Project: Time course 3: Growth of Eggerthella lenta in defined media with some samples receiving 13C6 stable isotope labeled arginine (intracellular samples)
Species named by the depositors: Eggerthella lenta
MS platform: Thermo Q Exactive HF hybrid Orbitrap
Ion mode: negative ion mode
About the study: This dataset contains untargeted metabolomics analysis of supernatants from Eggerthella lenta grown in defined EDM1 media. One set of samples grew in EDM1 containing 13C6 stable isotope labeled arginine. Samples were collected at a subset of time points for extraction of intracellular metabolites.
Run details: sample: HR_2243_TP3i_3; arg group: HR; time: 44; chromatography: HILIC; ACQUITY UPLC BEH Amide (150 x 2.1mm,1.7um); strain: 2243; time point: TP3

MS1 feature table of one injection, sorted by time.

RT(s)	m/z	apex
124	185.896	1.5e4
125	217.878	3.2e4
125	206.922	2.1e4
126	269.907	6.6e4
126	243.972	5.5e4
126	273.884	4.9e4
126	234.856	4.5e4
126	303.887	3.4e4
126	222.914	2.6e4
126	101.024	2.6e4
126	250.892	2.5e4
126	62.985	2.4e4
126	195.856	2.0e4
126	201.906	1.9e4
126	126.031	1.7e4
126	229.901	1.7e4
126	192.933	1.7e4
126	162.914	1.6e4
126	296.892	1.5e4
126	226.909	1.8e5
126	122.894	1.1e5
126	241.965	1.0e5
126	228.905	7.0e4
126	209.919	6.8e4
126	91.006	5.1e4
126	294.897	4.8e4
126	265.912	4.6e4
126	319.889	4.3e4
126	341.836	4.2e4
126	165.041	4.1e4
126	163.914	3.8e4
126	216.884	3.4e4
126	365.849	3.1e4
126	184.915	2.9e4
126	223.872	2.7e4
126	315.931	2.6e4
126	205.923	2.6e4
126	183.898	2.5e4
126	104.928	2.4e4
126	61.474	2.3e4
126	91.000	2.1e4
126	186.906	2.0e4
126	369.872	2.0e4
126	100.953	1.8e4
126	201.802	1.7e4
127	213.884	7.5e4
127	199.805	5.6e4
127	214.824	4.2e4
127	247.899	3.7e4
127	214.940	3.6e4
127	223.912	2.0e4
128	204.067	3.1e4
128	353.849	2.0e4
128	220.873	1.6e4
128	237.886	1.5e4
128	343.837	1.5e4
128	302.899	1.5e4
128	140.986	6.4e4
128	112.964	2.9e4
128	190.880	2.7e4
128	146.906	2.1e4
128	219.930	1.5e4
130	218.876	4.0e4
130	102.933	1.5e4
130	100.926	1.5e4
131	190.979	2.6e4
131	212.133	2.6e4
131	231.996	2.2e4
131	233.155	1.6e4
131	263.920	1.5e4
131	191.855	1.0e5
131	261.893	6.5e4
131	153.900	2.6e4
131	354.032	1.8e4
131	190.918	1.7e4
132	197.890	9.8e4
132	338.859	4.3e4
132	216.107	2.9e4
132	253.827	2.3e4
132	335.836	1.6e4
132	260.917	1.6e4
133	143.865	5.7e4
133	171.947	2.1e4
133	175.098	1.6e4
134	255.990	1.5e4
135	360.881	1.5e4
136	343.022	3.1e4
136	146.971	2.0e4
137	267.848	6.4e4
137	187.908	1.5e4
137	165.023	3.4e4
137	221.903	3.2e4
137	146.941	1.6e4
137	145.070	1.5e4
138	116.072	1.4e5
138	190.976	2.9e4
138	231.918	1.7e4
138	157.051	1.5e4
139	113.007	3.7e4
139	258.819	2.9e4
